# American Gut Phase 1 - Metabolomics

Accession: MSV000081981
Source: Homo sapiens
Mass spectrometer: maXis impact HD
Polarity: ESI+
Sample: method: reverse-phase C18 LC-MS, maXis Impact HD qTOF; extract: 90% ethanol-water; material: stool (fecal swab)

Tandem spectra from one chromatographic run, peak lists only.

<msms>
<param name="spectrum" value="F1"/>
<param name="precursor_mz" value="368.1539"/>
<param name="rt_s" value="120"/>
<mz>123.095 142.045 229.977 247.133 251.141 266.139 293.126 297.181 322.060 339.117 357.223 360.154 366.155 368.152</mz>
<intensity>5 10 5 6 6 5 6 5 6 5 6 7 10 100</intensity>
</msms>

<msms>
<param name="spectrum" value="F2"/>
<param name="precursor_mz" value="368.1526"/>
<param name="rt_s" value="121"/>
<mz>95.051 175.082 182.070 212.923 218.079 226.147 229.121 247.058 247.132 293.087 296.094 313.137 350.138 368.153</mz>
<intensity>4 4 4 4 4 4 7 4 11 4 8 4 4 100</intensity>
</msms>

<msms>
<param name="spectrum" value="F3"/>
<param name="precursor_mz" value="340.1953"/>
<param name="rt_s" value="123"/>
<mz>130.050 136.075 152.075 169.111 177.060 217.016 264.106 271.076 291.047 299.186 320.169 327.127 338.167 340.196</mz>
<intensity>11 10 13 11 10 11 11 10 10 10 10 13 14 100</intensity>
</msms>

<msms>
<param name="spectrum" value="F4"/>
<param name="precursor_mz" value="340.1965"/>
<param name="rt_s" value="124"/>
<mz>133.091 174.086 179.074 184.092 185.060 192.039 209.107 234.134 239.082 281.165 292.155 309.139 332.047 340.199</mz>
<intensity>8 7 8 10 12 9 7 8 7 7 7 15 9 100</intensity>
</msms>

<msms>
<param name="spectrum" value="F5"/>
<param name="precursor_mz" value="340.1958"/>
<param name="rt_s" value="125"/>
<mz>100.077 101.060 155.079 192.035 245.116 253.097 275.117 282.183 287.068 292.920 294.107 296.104 301.157 340.195</mz>
<intensity>12 17 8 13 8 9 11 9 9 8 10 12 8 100</intensity>
</msms>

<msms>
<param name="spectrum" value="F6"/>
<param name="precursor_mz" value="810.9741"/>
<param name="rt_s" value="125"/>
<mz>128.072 139.060 168.065 170.080 188.091 204.083 206.106 218.072 236.075 403.144 404.147 421.147 527.822 608.231</mz>
<intensity>24 10 29 36 100 12 11 13 11 12 10 13 11 39</intensity>
</msms>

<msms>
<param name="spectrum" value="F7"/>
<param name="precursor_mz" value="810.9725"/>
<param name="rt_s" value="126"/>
<mz>96.044 126.056 138.055 158.048 168.068 170.081 171.085 188.092 189.099 200.056 204.089 403.137 421.142 608.234</mz>
<intensity>16 19 45 21 57 51 16 100 29 26 21 21 19 37</intensity>
</msms>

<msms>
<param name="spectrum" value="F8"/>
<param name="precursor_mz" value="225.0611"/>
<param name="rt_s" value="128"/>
<mz>95.051 101.059 113.058 116.062 143.052 144.063 161.062 162.065 171.081 177.060 178.059 207.051 207.106 225.064</mz>
<intensity>16 14 55 19 20 11 100 9 14 17 15 59 11 65</intensity>
</msms>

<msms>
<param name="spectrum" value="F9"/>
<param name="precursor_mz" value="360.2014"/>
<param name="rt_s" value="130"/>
<mz>142.987 144.098 153.093 154.088 165.070 168.056 169.132 237.110 262.975 267.135 340.651 350.108 358.682 360.202</mz>
<intensity>15 16 18 16 13 22 13 15 15 13 14 14 19 100</intensity>
</msms>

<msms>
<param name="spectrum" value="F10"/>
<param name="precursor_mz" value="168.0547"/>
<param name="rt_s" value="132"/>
<mz>84.960 117.040 125.986 126.044 127.042 133.034 135.050 139.052 146.041 147.051 148.059 153.935 163.031 168.055</mz>
<intensity>5 3 2 12 2 4 2 25 9 2 6 2 2 100</intensity>
</msms>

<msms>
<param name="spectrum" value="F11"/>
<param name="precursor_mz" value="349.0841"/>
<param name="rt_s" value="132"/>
<mz>145.019 159.033 177.044 189.045 195.053 203.002 203.056 207.054 221.068 247.084 265.086 291.074 292.077 349.083</mz>
<intensity>4 8 8 3 4 2 5 5 15 4 3 9 3 100</intensity>
</msms>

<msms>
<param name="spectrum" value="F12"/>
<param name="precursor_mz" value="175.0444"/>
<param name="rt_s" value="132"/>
<mz>87.043 94.885 107.018 111.015 113.035 114.969 117.039 124.030 126.045 133.033 141.053 146.041 155.046 175.044</mz>
<intensity>1 1 1 1 1 1 1 1 6 4 1 20 15 100</intensity>
</msms>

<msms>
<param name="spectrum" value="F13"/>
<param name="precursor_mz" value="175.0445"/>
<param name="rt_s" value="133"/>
<mz>98.014 104.030 113.036 115.003 120.026 126.045 133.033 135.049 142.043 146.042 150.994 151.030 155.047 175.044</mz>
<intensity>1 1 2 1 2 4 14 1 2 31 1 1 22 100</intensity>
</msms>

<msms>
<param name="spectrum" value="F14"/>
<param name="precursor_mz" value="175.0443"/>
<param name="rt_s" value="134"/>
<mz>98.013 107.018 111.021 113.036 114.968 115.007 120.026 126.043 133.034 142.039 146.042 155.047 161.046 175.044</mz>
<intensity>2 1 1 2 1 1 2 7 11 1 26 24 1 100</intensity>
</msms>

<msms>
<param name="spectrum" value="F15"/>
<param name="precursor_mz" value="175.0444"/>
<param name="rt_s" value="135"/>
<mz>89.008 100.991 114.971 120.024 124.030 126.044 133.032 137.038 142.038 146.004 146.042 155.047 159.031 175.044</mz>
<intensity>1 1 1 1 1 3 3 1 1 1 13 13 1 100</intensity>
</msms>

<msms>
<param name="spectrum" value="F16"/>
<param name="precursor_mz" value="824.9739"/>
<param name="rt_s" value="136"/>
<mz>126.052 128.072 138.054 146.085 170.081 171.088 188.092 204.084 218.067 247.041 375.079 405.151 421.152 608.231</mz>
<intensity>10 28 27 15 30 16 100 8 9 8 9 11 10 21</intensity>
</msms>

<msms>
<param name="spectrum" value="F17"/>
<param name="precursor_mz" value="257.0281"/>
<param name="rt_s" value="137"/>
<mz>101.059 116.079 136.079 138.051 139.087 167.074 172.099 183.124 187.115 193.033 235.024 239.153 241.087 257.026</mz>
<intensity>8 11 9 8 9 8 11 12 8 15 10 12 9 100</intensity>
</msms>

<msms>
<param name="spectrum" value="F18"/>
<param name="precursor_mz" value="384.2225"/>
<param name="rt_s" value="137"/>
<mz>140.116 159.049 160.067 160.096 201.120 205.058 225.064 261.002 332.937 345.176 363.133 375.168 382.237 384.223</mz>
<intensity>7 14 8 8 9 13 23 7 9 7 14 8 10 100</intensity>
</msms>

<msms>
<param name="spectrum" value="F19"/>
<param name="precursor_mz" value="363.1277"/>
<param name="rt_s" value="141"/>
<mz>127.043 140.069 178.013 229.082 231.082 250.141 275.107 305.114 305.156 330.199 342.085 353.177 361.251 363.126</mz>
<intensity>9 8 9 9 11 14 37 11 39 9 8 9 12 100</intensity>
</msms>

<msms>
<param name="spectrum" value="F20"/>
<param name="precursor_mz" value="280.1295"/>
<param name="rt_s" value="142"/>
<mz>86.097 103.038 118.079 144.080 147.089 149.073 163.089 165.057 229.053 236.143 256.108 263.096 264.102 280.132</mz>
<intensity>11 11 11 12 21 14 11 13 17 20 13 16 12 100</intensity>
</msms>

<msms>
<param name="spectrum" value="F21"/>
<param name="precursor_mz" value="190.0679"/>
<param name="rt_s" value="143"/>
<mz>117.040 126.044 127.011 135.050 139.051 145.017 146.041 148.056 161.065 163.027 168.053 181.038 190.068</mz>
<intensity>3 8 1 2 13 2 2 8 48 4 8 2 100</intensity>
</msms>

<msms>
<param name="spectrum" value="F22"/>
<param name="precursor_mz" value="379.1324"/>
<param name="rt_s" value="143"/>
<mz>319.136 320.140 377.142 379.132</mz>
<intensity>19 3 100 21</intensity>
</msms>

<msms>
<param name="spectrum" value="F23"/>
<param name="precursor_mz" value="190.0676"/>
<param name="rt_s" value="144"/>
<mz>89.060 101.890 117.039 126.044 130.045 139.053 148.057 152.060 161.065 163.026 166.064 168.055 177.044 190.068</mz>
<intensity>2 2 3 11 3 22 4 5 59 5 2 12 2 100</intensity>
</msms>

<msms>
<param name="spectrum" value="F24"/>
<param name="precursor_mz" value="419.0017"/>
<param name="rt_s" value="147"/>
<mz>85.027 163.015 165.011 182.995 198.991 200.992 221.019 236.980 237.030 238.986 318.003 326.978 327.984 419.003</mz>
<intensity>7 14 7 7 10 11 9 9 6 10 8 6 13 100</intensity>
</msms>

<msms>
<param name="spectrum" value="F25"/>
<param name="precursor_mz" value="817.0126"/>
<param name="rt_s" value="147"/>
<mz>163.014 221.020 238.985 240.983 415.997 416.994 417.995 418.495 419.003 420.008 421.001 422.004 422.998</mz>
<intensity>3 8 9 5 5 12 14 4 100 14 89 10 21</intensity>
</msms>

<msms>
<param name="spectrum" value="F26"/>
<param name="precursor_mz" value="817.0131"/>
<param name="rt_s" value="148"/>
<mz>221.018 223.014 238.986 240.983 416.001 416.996 417.497 417.993 418.496 419.004 420.006 421.002 422.003 422.997</mz>
<intensity>7 3 7 4 4 11 4 10 3 100 14 79 9 21</intensity>
</msms>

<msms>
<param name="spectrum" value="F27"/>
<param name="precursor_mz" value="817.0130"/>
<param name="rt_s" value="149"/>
<mz>163.016 221.019 223.016 238.985 416.993 417.994 418.492 419.004 420.007 421.001 422.006 422.998</mz>
<intensity>4 9 3 7 9 7 3 100 12 68 10 18</intensity>
</msms>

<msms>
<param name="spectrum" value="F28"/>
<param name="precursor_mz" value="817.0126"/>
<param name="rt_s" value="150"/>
<mz>221.018 238.986 240.983 318.001 416.991 417.995 419.004 420.008 421.000 422.006 422.997 424.003</mz>
<intensity>9 6 6 4 9 8 100 9 78 11 18 4</intensity>
</msms>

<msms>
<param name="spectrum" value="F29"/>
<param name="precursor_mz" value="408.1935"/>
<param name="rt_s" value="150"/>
<mz>349.182 350.187 351.191 408.192</mz>
<intensity>56 12 3 100</intensity>
</msms>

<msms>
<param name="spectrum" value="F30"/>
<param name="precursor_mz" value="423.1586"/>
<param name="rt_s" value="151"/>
<mz>233.070 305.157 363.164 364.166 421.168 423.157</mz>
<intensity>3 5 23 4 100 49</intensity>
</msms>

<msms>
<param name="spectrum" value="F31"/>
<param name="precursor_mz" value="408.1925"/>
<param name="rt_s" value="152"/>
<mz>349.183 350.188 408.193</mz>
<intensity>54 10 100</intensity>
</msms>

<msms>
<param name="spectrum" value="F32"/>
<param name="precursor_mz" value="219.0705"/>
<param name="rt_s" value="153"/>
<mz>126.043 133.032 139.053 146.042 148.058 152.060 155.047 159.048 161.065 168.055 181.063 190.068 207.054 219.070</mz>
<intensity>3 2 8 9 2 2 5 5 10 21 7 28 2 100</intensity>
</msms>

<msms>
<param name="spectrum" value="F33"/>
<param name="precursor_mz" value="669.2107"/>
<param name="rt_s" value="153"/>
<mz>103.039 147.066 156.012 191.093 235.118 271.032 272.035 273.030 353.181 399.186 400.190 401.191</mz>
<intensity>15 6 42 4 5 100 13 6 14 55 11 4</intensity>
</msms>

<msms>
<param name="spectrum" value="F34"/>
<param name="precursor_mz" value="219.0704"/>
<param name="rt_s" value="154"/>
<mz>126.045 139.053 145.018 146.042 148.057 155.047 159.050 161.065 163.027 168.055 181.063 190.068 207.056 219.071</mz>
<intensity>5 6 2 10 2 4 6 11 2 24 7 25 2 100</intensity>
</msms>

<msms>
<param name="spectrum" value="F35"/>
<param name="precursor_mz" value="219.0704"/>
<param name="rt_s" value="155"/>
<mz>126.044 133.019 139.053 146.042 148.058 155.046 159.047 161.065 168.055 177.043 181.064 190.068 207.049 219.071</mz>
<intensity>6 2 14 14 2 6 4 11 20 3 5 32 2 100</intensity>
</msms>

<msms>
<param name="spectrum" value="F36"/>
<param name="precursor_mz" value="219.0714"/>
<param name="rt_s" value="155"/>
<mz>126.044 133.019 133.033 139.052 146.042 148.058 155.048 159.050 161.067 163.032 168.056 181.063 190.068 219.071</mz>
<intensity>4 1 1 2 4 1 2 3 8 1 16 5 21 100</intensity>
</msms>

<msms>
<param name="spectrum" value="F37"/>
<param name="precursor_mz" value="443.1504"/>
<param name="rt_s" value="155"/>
<mz>102.056 103.041 113.056 129.105 207.043 233.061 243.120 370.078 385.149 386.151 399.190 423.149 441.123 443.151</mz>
<intensity>3 5 2 3 3 3 2 2 25 6 3 9 3 100</intensity>
</msms>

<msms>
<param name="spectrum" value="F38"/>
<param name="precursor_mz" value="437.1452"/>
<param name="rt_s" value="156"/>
<mz>189.046 203.059 207.053 221.071 233.074 247.085 265.095 277.098 335.102 363.166 375.164 379.127 435.142 435.225</mz>
<intensity>15 23 18 23 18 17 14 19 24 19 16 100 14 29</intensity>
</msms>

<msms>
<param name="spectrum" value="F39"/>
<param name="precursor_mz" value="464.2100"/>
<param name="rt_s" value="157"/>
<mz>132.105 157.014 170.072 200.066 263.141 300.136 309.151 406.209 407.217 427.221 444.240 449.198 461.275 464.209</mz>
<intensity>6 5 5 6 6 5 5 10 5 5 6 9 7 100</intensity>
</msms>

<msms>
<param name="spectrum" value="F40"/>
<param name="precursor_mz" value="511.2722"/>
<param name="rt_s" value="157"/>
<mz>77.042 233.073 305.173 349.198 489.921 490.205 493.224 494.194 494.223 494.288 508.250 509.220 509.264 511.271</mz>
<intensity>3 4 3 3 3 3 19 3 3 3 7 10 5 100</intensity>
</msms>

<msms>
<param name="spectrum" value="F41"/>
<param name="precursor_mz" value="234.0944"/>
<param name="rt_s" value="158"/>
<mz>126.043 139.053 145.018 146.040 148.057 152.062 161.066 168.056 174.077 183.079 189.043 205.091 207.053 234.094</mz>
<intensity>3 16 4 5 5 5 22 7 5 16 4 23 4 100</intensity>
</msms>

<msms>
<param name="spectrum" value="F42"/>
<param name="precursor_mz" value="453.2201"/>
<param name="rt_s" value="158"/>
<mz>393.209 451.215 453.221</mz>
<intensity>13 100 5</intensity>
</msms>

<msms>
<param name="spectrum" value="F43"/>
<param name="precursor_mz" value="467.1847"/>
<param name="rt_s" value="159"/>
<mz>349.183 407.189 408.193 465.194</mz>
<intensity>4 19 4 100</intensity>
</msms>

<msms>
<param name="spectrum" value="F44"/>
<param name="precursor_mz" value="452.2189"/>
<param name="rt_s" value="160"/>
<mz>393.210 394.214 452.219</mz>
<intensity>54 9 100</intensity>
</msms>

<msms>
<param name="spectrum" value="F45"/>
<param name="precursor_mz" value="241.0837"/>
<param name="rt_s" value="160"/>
<mz>139.052 146.042 155.046 159.050 161.066 168.055 177.047 181.063 183.078 190.067 203.076 212.081 218.081 241.084</mz>
<intensity>11 13 5 8 16 22 4 11 9 13 11 20 4 100</intensity>
</msms>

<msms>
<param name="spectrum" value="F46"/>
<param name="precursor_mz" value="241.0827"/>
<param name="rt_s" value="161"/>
<mz>126.045 139.051 146.043 155.048 159.050 161.066 168.055 181.063 183.079 190.068 203.076 212.080 218.083 241.083</mz>
<intensity>6 8 14 5 10 16 22 11 5 13 15 20 5 100</intensity>
</msms>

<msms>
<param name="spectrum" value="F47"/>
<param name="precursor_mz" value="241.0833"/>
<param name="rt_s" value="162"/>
<mz>126.043 139.052 146.041 159.050 161.065 168.054 181.064 183.079 190.067 203.076 207.052 212.081 218.081 241.084</mz>
<intensity>5 7 14 9 11 22 10 8 17 13 4 17 5 100</intensity>
</msms>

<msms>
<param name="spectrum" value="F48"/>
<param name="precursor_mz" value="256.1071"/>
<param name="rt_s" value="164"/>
<mz>126.046 139.052 146.041 152.060 161.064 168.054 174.074 181.061 183.079 205.090 207.054 227.107 234.095 256.107</mz>
<intensity>4 9 4 6 21 7 7 5 16 15 8 8 5 100</intensity>
</msms>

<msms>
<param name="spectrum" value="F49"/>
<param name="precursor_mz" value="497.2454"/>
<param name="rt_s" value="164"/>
<mz>437.236 495.241 497.246</mz>
<intensity>14 100 4</intensity>
</msms>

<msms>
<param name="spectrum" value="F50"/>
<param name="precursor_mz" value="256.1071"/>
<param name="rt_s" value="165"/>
<mz>139.052 145.017 146.041 159.050 161.066 168.055 174.072 183.079 196.086 203.074 205.091 227.103 234.096 256.107</mz>
<intensity>8 4 5 6 13 10 9 14 4 4 16 9 5 100</intensity>
</msms>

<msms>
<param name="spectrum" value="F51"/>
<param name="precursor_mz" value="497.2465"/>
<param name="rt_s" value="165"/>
<mz>437.236 495.242 497.247</mz>
<intensity>13 100 5</intensity>
</msms>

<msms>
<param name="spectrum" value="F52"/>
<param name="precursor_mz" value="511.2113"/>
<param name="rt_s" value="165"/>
<mz>393.210 451.215 452.219 509.221 511.219</mz>
<intensity>6 18 4 100 7</intensity>
</msms>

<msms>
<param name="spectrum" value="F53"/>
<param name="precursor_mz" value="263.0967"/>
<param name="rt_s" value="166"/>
<mz>103.039 139.052 146.041 159.049 161.065 168.055 181.063 183.079 190.068 203.074 212.081 225.089 234.095 263.097</mz>
<intensity>6 10 14 12 7 18 13 9 7 14 13 12 10 100</intensity>
</msms>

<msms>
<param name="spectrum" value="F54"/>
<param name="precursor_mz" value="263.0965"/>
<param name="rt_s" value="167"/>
<mz>139.052 146.042 159.048 161.065 168.056 181.062 183.079 190.068 203.075 212.081 225.090 234.095 240.095 263.097</mz>
<intensity>8 14 12 6 22 11 7 6 10 12 12 10 9 100</intensity>
</msms>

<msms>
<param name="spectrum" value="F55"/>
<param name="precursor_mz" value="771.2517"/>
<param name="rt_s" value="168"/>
<mz>103.039 133.085 147.064 156.011 191.091 235.118 279.142 285.021 287.020 323.169 441.228 487.237 488.241 489.238</mz>
<intensity>32 8 10 18 8 10 4 33 12 4 10 100 24 6</intensity>
</msms>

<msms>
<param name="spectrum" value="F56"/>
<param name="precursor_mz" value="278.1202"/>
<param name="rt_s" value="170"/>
<mz>139.051 146.040 159.048 161.065 168.055 177.049 181.063 183.078 203.076 205.092 225.089 227.105 233.071 278.120</mz>
<intensity>5 12 8 16 12 6 10 20 7 11 7 12 7 100</intensity>
</msms>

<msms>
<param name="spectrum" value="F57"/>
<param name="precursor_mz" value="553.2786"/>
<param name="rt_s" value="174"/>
<mz>103.039 437.236 438.240 495.241 496.245 497.246 550.296</mz>
<intensity>4 35 7 100 22 5 5</intensity>
</msms>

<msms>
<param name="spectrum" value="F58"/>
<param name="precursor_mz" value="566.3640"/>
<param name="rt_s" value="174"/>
<mz>89.060 133.086 177.112 207.054 221.072 233.071 251.081 277.098 511.211 547.334 548.336 549.338 564.360 566.367</mz>
<intensity>38 39 17 5 4 7 7 6 7 68 23 5 100 8</intensity>
</msms>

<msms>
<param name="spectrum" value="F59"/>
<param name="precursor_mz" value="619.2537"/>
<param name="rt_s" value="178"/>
<mz>245.937 247.935 267.940 269.937 289.942 331.954 393.973 455.986 475.996 477.989 540.005 558.019 561.251 619.255</mz>
<intensity>11 8 9 11 10 9 14 8 13 12 33 11 31 100</intensity>
</msms>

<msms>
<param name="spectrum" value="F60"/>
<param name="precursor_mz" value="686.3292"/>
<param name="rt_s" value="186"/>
<mz>569.315 570.319 627.320 628.324 629.326 686.329</mz>
<intensity>17 4 63 18 4 100</intensity>
</msms>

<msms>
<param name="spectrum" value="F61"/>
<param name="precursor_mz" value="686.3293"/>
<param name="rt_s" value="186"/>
<mz>569.316 570.318 627.321 628.325 629.327 686.329</mz>
<intensity>18 5 67 20 4 100</intensity>
</msms>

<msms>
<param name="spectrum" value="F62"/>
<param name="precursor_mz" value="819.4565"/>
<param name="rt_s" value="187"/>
<mz>89.059 133.086 134.089 177.113 798.477 799.475 815.505 816.508 817.507 819.456</mz>
<intensity>1 2 1 1 1 1 4 2 1 100</intensity>
</msms>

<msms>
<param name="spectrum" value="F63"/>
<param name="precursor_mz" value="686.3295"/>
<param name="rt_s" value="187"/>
<mz>569.314 570.320 627.320 628.323 629.324 686.329</mz>
<intensity>17 4 60 17 4 100</intensity>
</msms>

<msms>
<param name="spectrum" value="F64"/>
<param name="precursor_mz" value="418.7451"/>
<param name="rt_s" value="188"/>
<mz>89.060 101.059 133.086 177.113 225.120 269.148 305.155 327.204 349.185 393.210 396.206 399.239 405.206 410.235</mz>
<intensity>100 12 87 19 12 14 12 11 13 27 14 19 15 49</intensity>
</msms>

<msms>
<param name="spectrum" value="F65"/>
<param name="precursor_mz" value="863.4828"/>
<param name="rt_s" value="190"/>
<mz>89.060 133.087 177.114 842.502 843.505 859.529 860.532 861.543 863.483</mz>
<intensity>1 2 1 1 1 3 3 1 100</intensity>
</msms>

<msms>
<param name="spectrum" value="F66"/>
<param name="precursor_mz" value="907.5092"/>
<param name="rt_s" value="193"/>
<mz>89.060 133.085 177.112 886.525 903.557 904.558 907.511</mz>
<intensity>2 2 1 1 5 2 100</intensity>
</msms>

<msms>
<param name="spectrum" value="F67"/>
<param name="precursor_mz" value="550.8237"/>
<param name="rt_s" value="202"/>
<mz>89.060 133.086 177.113 393.211 437.238 481.266 531.322 531.824 532.272 539.839 540.334 542.313 542.814 543.315</mz>
<intensity>72 87 42 15 14 22 20 18 22 28 16 100 52 20</intensity>
</msms>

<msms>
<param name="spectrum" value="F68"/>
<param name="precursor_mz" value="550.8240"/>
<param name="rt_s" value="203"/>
<mz>89.060 133.086 177.113 393.210 437.238 481.265 525.289 531.322 531.821 539.834 540.335 542.313 542.813 543.314</mz>
<intensity>61 71 33 8 11 9 8 19 18 28 21 100 58 17</intensity>
</msms>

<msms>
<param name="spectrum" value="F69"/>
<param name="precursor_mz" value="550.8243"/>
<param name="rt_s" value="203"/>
<mz>87.045 89.060 133.085 177.112 437.236 449.238 481.258 525.289 531.324 539.838 540.335 542.312 542.813 543.317</mz>
<intensity>15 89 81 30 21 14 17 14 20 28 17 100 51 16</intensity>
</msms>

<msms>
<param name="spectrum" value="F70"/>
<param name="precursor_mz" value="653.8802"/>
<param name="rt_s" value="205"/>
<mz>89.060 133.086 177.113 393.209 634.376 642.894 643.393 644.364 644.863 645.368 645.873 646.375 652.343 653.880</mz>
<intensity>77 100 35 17 16 36 32 69 21 73 52 19 50 56</intensity>
</msms>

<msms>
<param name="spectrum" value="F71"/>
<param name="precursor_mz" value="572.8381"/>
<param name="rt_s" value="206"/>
<mz>87.046 89.060 133.086 145.088 177.112 221.138 481.258 525.293 553.333 553.840 564.322 564.827 565.331 572.833</mz>
<intensity>13 84 100 17 42 11 11 11 14 11 63 36 19 23</intensity>
</msms>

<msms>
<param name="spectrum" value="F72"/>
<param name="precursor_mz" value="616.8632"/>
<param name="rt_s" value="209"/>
<mz>89.060 133.086 212.916 245.936 246.919 287.949 290.928 331.954 540.007 605.869 608.349 608.858 609.354 616.864</mz>
<intensity>42 100 23 38 27 25 24 38 49 31 63 68 30 69</intensity>
</msms>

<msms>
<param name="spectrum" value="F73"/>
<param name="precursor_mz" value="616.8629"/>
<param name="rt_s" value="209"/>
<mz>89.060 133.085 227.929 245.937 246.919 289.943 477.988 540.004 558.021 605.874 606.374 608.348 608.852 616.862</mz>
<intensity>87 91 34 28 32 40 28 75 25 50 30 100 61 94</intensity>
</msms>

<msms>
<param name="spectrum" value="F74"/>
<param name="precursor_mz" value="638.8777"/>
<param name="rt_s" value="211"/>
<mz>89.060 133.085 177.112 221.137 253.096 481.271 525.294 627.882 630.362 630.856 631.361 636.401 636.898 638.878</mz>
<intensity>67 97 59 18 21 29 30 50 99 43 23 57 24 100</intensity>
</msms>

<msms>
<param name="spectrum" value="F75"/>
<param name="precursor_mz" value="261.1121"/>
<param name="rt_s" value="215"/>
<mz>105.072 115.036 121.067 131.047 132.056 142.076 145.064 149.061 150.063 173.058 174.996 200.082 215.111 261.115</mz>
<intensity>4 6 9 9 8 5 6 35 7 4 3 8 5 100</intensity>
</msms>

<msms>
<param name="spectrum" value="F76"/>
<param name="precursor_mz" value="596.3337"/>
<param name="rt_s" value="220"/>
<mz>89.059 103.042 147.069 191.093 317.071 319.077 335.087 343.168 344.173 345.180 468.249 469.259 593.331 594.330</mz>
<intensity>16 38 12 21 19 11 22 74 100 31 19 16 89 31</intensity>
</msms>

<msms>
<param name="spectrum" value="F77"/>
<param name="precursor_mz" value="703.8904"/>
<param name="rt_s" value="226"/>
<mz>89.057 103.040 133.089 153.088 169.100 173.080 177.054 213.105 283.151 680.279 683.419 701.413 701.922 703.895</mz>
<intensity>48 100 46 30 22 23 25 27 20 19 20 94 82 84</intensity>
</msms>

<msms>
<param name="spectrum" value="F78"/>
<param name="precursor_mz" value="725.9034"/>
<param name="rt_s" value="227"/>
<mz>79.055 87.047 89.060 91.058 95.048 103.039 123.079 133.085 177.121 235.118 711.377 723.426 723.930 725.901</mz>
<intensity>20 17 52 17 30 48 19 30 29 18 20 42 29 100</intensity>
</msms>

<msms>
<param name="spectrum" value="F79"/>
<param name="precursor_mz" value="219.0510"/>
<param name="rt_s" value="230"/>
<mz>85.013 125.042 126.047 127.020 142.101 145.032 153.039 171.046 186.067 187.074 196.076 198.098 201.041 219.050</mz>
<intensity>22 63 12 31 12 69 19 50 19 11 28 12 100 70</intensity>
</msms>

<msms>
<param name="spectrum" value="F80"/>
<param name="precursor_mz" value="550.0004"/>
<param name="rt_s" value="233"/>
<mz>87.043 89.060 103.040 124.082 133.086 151.068 155.102 175.095 177.112 199.128 221.135 265.168 547.300 547.615</mz>
<intensity>17 59 22 19 100 13 25 26 72 16 16 12 15 15</intensity>
</msms>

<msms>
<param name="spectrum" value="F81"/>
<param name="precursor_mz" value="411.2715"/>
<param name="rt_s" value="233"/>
<mz>80.055 129.077 155.103 175.101 199.132 209.018 231.148 243.143 299.106 315.168 351.252 409.218 409.252 411.274</mz>
<intensity>5 5 5 5 5 5 5 6 4 5 9 8 11 100</intensity>
</msms>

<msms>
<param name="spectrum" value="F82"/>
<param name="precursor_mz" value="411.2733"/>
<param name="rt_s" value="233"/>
<mz>86.101 145.100 147.088 155.101 199.138 311.116 351.252 352.256 373.249 407.243 408.967 409.233 409.262 411.272</mz>
<intensity>3 4 2 3 3 3 3 3 5 3 3 3 4 100</intensity>
</msms>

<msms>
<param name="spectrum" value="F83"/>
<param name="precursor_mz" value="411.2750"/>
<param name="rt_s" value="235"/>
<mz>81.068 99.081 114.072 185.128 205.061 261.103 279.185 310.068 365.678 395.210 400.135 409.158 409.223 411.274</mz>
<intensity>8 7 7 12 7 7 8 7 9 7 7 7 8 100</intensity>
</msms>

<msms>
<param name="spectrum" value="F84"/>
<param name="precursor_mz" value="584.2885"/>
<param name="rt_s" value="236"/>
<mz>89.057 102.069 103.037 133.085 161.129 177.113 199.131 221.137 255.211 256.216 353.182 524.271 568.295 584.289</mz>
<intensity>23 22 24 65 22 30 25 44 48 37 53 44 50 100</intensity>
</msms>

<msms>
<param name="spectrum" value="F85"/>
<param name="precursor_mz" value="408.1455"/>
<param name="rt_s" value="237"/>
<mz>143.090 145.105 168.063 180.104 233.082 244.050 256.059 295.210 346.119 347.230 362.133 362.178 406.140 408.145</mz>
<intensity>6 5 6 8 5 6 10 6 6 6 32 6 6 100</intensity>
</msms>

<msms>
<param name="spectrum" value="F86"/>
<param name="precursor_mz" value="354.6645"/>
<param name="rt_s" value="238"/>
<mz>86.098 89.064 134.104 136.920 137.059 145.104 172.948 185.059 213.965 255.213 292.099 321.078 337.186 353.104</mz>
<intensity>9 11 10 10 12 11 14 11 17 12 11 12 10 100</intensity>
</msms>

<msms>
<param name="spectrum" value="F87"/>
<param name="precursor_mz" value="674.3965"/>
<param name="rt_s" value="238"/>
<mz>180.103 215.132 259.144 260.152 261.158 343.168 364.203 384.231 386.239 424.226 425.226 428.315 672.378 674.387</mz>
<intensity>14 22 18 21 17 21 17 57 22 29 23 14 38 100</intensity>
</msms>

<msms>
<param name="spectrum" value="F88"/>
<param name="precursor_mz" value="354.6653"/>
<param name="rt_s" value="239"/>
<mz>122.070 136.923 169.104 180.109 187.149 203.007 208.108 213.969 218.077 263.185 291.072 309.240 310.103 353.103</mz>
<intensity>10 12 15 20 17 14 11 17 14 11 10 10 11 100</intensity>
</msms>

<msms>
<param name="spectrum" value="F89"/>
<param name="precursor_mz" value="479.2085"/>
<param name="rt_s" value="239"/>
<mz>89.061 102.068 103.041 124.082 133.087 177.062 177.115 183.103 211.115 238.123 250.119 268.132 477.256 479.214</mz>
<intensity>25 13 15 12 46 13 27 13 15 90 12 70 12 100</intensity>
</msms>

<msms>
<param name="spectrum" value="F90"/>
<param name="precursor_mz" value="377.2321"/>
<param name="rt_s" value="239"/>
<mz>79.054 121.066 127.069 135.115 145.107 218.075 261.192 304.142 313.115 336.182 366.668 369.004 375.221 377.230</mz>
<intensity>12 12 11 11 15 12 19 14 19 12 14 12 13 100</intensity>
</msms>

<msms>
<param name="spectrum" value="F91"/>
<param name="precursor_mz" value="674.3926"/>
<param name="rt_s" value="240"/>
<mz>89.062 215.137 235.793 260.154 343.163 384.231 385.229 386.249 424.222 425.229 477.281 491.310 672.381 674.387</mz>
<intensity>17 17 17 33 25 47 24 17 47 17 31 26 49 100</intensity>
</msms>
